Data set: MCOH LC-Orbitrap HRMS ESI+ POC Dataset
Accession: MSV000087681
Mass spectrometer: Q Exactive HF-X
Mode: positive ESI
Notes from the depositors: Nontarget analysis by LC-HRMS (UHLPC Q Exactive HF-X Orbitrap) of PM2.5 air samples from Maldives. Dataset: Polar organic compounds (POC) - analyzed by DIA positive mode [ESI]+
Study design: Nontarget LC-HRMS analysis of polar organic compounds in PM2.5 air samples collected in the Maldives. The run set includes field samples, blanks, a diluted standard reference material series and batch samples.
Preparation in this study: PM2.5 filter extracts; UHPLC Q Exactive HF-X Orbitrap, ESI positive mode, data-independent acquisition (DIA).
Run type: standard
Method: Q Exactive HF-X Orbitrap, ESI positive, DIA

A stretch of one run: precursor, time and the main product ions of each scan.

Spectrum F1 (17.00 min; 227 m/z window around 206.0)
strong (>30%): 100.116
medium (5-30%): 53.039 55.055 57.070 59.049 62.982 65.039 67.054 78.999 79.059 81.077 83.093 91.060 95.054 95.090 98.988 107.051 149.024

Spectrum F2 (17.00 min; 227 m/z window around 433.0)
strong (>30%): 55.055 67.054 81.077 83.093 95.090 100.116
medium (5-30%): 57.070 69.070 79.059 91.060 93.074 98.988 105.071 107.051 107.087 109.101 119.086 210.149

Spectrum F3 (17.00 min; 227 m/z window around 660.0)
strong (>30%): 55.055 81.077 83.093 95.090 100.116 182.154 210.149
medium (5-30%): 57.070 67.054 69.070 71.086 79.059 93.074 107.087 109.101 111.044 128.071 209.165

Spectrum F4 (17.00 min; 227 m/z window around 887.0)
strong (>30%): 237.080
medium (5-30%): 73.047 81.077 83.093 86.103 91.063 93.074 95.090 97.105 107.087 109.101 119.086 121.101 123.117 167.056 184.074 238.080 239.077

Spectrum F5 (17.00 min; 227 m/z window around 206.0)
strong (>30%): 100.116
medium (5-30%): 53.039 55.055 57.070 59.049 62.982 65.039 67.054 69.070 78.999 79.059 81.077 83.093 91.060 95.054 95.090 98.988 107.050

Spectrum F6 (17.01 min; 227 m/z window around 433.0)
strong (>30%): 55.055 67.054 81.077 83.093 95.090 100.116
medium (5-30%): 57.070 69.070 79.059 91.060 93.074 98.988 105.071 107.087 109.101 119.086 182.154 210.149

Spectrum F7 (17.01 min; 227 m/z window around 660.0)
strong (>30%): 100.116 182.154 210.149
medium (5-30%): 55.055 57.070 67.054 69.070 71.086 79.059 81.077 83.093 93.074 95.090 107.087 109.101 111.044 128.071 209.165

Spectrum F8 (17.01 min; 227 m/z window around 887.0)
strong (>30%): 237.080
medium (5-30%): 73.047 81.077 83.093 86.104 91.063 93.074 95.090 97.105 107.087 109.102 121.102 123.117 167.056 184.074 238.080 239.077 299.062

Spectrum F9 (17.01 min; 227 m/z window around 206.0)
strong (>30%): 78.999 100.116
medium (5-30%): 53.039 55.055 57.070 59.049 62.982 65.039 67.054 79.059 81.077 83.093 91.060 95.054 98.988 101.118 107.050 149.024

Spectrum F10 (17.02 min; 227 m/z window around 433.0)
strong (>30%): 55.055 67.054 81.077 83.093 95.090 100.116
medium (5-30%): 57.070 69.070 79.059 91.060 93.074 98.988 105.071 107.050 107.087 109.101 119.086 210.149

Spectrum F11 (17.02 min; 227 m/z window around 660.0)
strong (>30%): 100.116 182.154 210.149
medium (5-30%): 55.055 57.070 67.054 69.070 71.086 79.059 81.077 83.093 93.074 95.090 107.087 109.101 111.044 128.071 209.165

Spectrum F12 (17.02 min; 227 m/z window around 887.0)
strong (>30%): 237.080
medium (5-30%): 73.047 81.077 83.093 86.103 91.063 93.074 95.090 97.105 107.087 109.101 121.101 123.117 135.117 167.056 184.074 238.080 239.077
